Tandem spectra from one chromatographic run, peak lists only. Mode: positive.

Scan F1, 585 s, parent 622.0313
Peak m/z = 123.1162 212.9173 267.9326 289.9367 309.9524 333.9507 334.9259 477.9889 619.3876 619.4536 622.0308
Height = 19 18 13 13 13 12 13 13 7 17 100

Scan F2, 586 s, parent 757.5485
Peak m/z = 95.0858 236.9852 239.0056 240.9473 254.9612 254.9880 258.9512 299.0223 341.1048 342.1035 378.4100 423.1837 423.2390 492.2504 492.2937 509.2824 509.3186 575.3847 677.4763 678.4879 679.5373 757.5405
Height = 21 35 57 22 23 20 24 25 26 25 24 21 25 24 29 26 22 35 78 32 21 100

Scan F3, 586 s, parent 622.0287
Peak m/z = 206.9625 227.9246 232.9110 247.9068 269.9328 270.9429 274.9513 283.9611 289.9438 310.9292 331.9594 351.9729 352.9504 391.9717 395.9847 619.3679 619.4329 620.4095 622.0289
Height = 18 9 14 18 3 13 14 13 11 9 26 13 10 9 10 14 9 14 100

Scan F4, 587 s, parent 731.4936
Peak m/z = 149.0986 272.3143 327.0730 383.1383 435.2295 439.2060 495.2745 542.5740 607.4020 627.9686 663.4534 664.4575 665.8373 684.6603 686.4413 687.4447 688.4174 727.4790 728.7047 731.4914
Height = 12 4 15 18 15 31 8 26 20 8 13 14 4 11 21 35 11 10 9 100

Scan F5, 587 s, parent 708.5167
Peak m/z = 251.0445 307.1094 327.0823 328.0801 383.1430 384.1458 439.2003 440.2083 495.2747 496.2686 551.3297 552.3301 607.3948 608.3977 609.3919 622.0461 663.4523 664.4631 665.4594 706.1381 706.4773 708.5153
Height = 19 6 36 6 47 10 52 13 75 24 52 14 56 11 7 7 79 29 16 7 13 100

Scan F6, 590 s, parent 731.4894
Peak m/z = 252.0476 327.0806 383.1417 439.2080 440.2110 441.1923 495.2637 496.2672 551.3311 552.3400 607.3896 608.3849 608.4628 663.4540 664.4604 666.4706 686.4387 686.5386 687.4494 688.4520 728.4744 731.4915
Height = 4 9 7 10 3 3 13 16 13 7 13 10 5 11 10 6 22 5 22 7 12 100

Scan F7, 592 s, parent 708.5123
Peak m/z = 179.1757 179.2286 239.0206 251.0470 327.0745 327.1024 383.1410 439.2039 440.2191 495.2667 495.3683 496.2694 551.3294 553.3441 607.3959 608.3937 663.4553 664.4575 665.4656 705.5050 706.1282 708.5144
Height = 3 3 4 5 15 5 11 41 8 46 3 19 28 6 28 15 40 23 3 3 3 100

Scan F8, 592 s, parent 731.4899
Peak m/z = 193.0136 238.1570 254.9601 479.4786 491.0701 495.1490 495.2669 551.3303 663.4631 664.4698 665.4719 686.4467 686.5187 687.4525 688.4456 688.9931 693.8729 723.2119 727.4754 729.4875 729.6571 731.4977
Height = 6 8 7 6 4 9 28 13 23 4 14 18 6 7 11 5 4 5 7 7 9 100

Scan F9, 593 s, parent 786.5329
Peak m/z = 123.0913 124.0878 124.1096 125.0871 127.0880 195.0002 232.9973 254.9979 383.1472 439.2077 495.2591 496.2717 497.2858 551.3328 552.3288 603.5400 607.3876 663.4559 664.4412 664.4881 701.5633 786.5339
Height = 58 100 18 67 18 22 18 14 13 32 57 24 16 36 25 21 42 75 22 16 15 18

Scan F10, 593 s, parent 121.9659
Peak m/z = 103.9551 121.9677
Height = 19 100

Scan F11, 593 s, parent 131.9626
Peak m/z = 103.9547 121.9669 121.9974 131.9601
Height = 26 100 9 14

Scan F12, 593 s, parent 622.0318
Peak m/z = 228.0087 309.9486 341.0861 349.9716 435.9727 455.9958 540.0203 558.0306 602.0514 619.5944 622.0302
Height = 9 9 10 8 10 5 7 11 7 4 100

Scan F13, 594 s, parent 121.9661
Peak m/z = 103.9546 121.9651
Height = 12 100

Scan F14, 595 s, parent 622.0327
Peak m/z = 170.9342 226.9136 250.9019 267.9440 329.9648 337.3449 350.1631 380.4010 383.2593 393.9858 539.9006 540.0134 540.9811 618.5967 619.5479 619.5931 620.4058 622.0269
Height = 5 8 10 4 8 11 8 8 8 9 7 18 14 8 5 5 9 100

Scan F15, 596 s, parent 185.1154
Peak m/z = 114.9572 117.9832 119.9731 126.9692 139.9894 140.9976 141.9837 143.9765 162.9879 171.9664 185.1152
Height = 6 10 9 7 7 6 5 6 7 6 100

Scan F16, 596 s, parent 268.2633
Peak m/z = 95.0811 111.1104 158.9984 166.1336 209.2287 223.0420 226.2526 252.1383 255.0017 266.1795 268.2603
Height = 22 12 13 17 19 14 60 21 12 15 100

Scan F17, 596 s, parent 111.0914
Peak m/z = 110.0708 110.0937 111.0922
Height = 94 10 100

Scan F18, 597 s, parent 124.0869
Peak m/z = 105.9524 124.0865
Height = 2 100

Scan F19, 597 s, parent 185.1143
Peak m/z = 98.9595 116.9683 117.9657 119.9848 124.0821 126.9674 127.9754 134.9676 142.1331 143.9598 145.9563 149.1289 161.9716 163.9881 185.1134
Height = 9 12 11 10 14 15 11 9 5 26 12 2 17 11 100

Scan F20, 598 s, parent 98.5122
Peak m/z = 74.9380 77.9991 78.9983 84.0003 87.0040 88.0033 89.0119 96.0097 97.0087
Height = 4 32 23 13 100 25 15 14 34

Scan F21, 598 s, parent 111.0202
Peak m/z = 77.9964 83.9962 87.0043 88.0058 90.0095 91.0084 92.0107 96.0046 97.0095 98.0050 98.9598 99.0121 100.0123 100.9575 101.0103 109.0180 111.0198
Height = 7 3 55 4 15 7 3 4 16 11 3 59 25 10 3 13 100

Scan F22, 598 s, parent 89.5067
Peak m/z = 77.9981 87.0038 88.0050
Height = 23 100 10

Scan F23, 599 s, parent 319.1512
Peak m/z = 143.9603 172.0185 173.8707 176.9729 194.8908 205.0301 213.8685 214.8618 235.8822 236.8302 248.8741 252.8968 254.8489 258.8947 261.0969 272.8459 272.8802 294.8589 300.8907 314.1035 317.0954 319.1490
Height = 8 9 9 8 8 8 22 13 11 11 9 9 15 10 10 19 10 8 20 8 11 100

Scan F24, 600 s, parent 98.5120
Peak m/z = 77.9991 82.9967 83.9959 87.0040 88.0036 90.0088 90.9456 96.0107
Height = 32 18 8 100 9 8 5 4

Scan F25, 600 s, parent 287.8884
Peak m/z = 141.9551 156.8677 172.8604 190.8687 198.8665 200.8670 201.8677 202.8583 202.8829 208.8762 218.8741 224.9324 226.8928 246.8615 247.8663 248.8711 254.9125 262.8754 264.8710 271.7859 282.8835 284.8885
Height = 12 29 76 69 16 32 21 14 14 18 30 12 49 100 16 12 11 14 98 11 63 15

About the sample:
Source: Homo sapiens
Acquired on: maXis
Run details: method: C18 reverse phase, ESI positive, maXis; extract: methanol-water (4:1); material: saliva; dentition stage: Primary; clinical group: severe dental caries
Dataset: Children Saliva
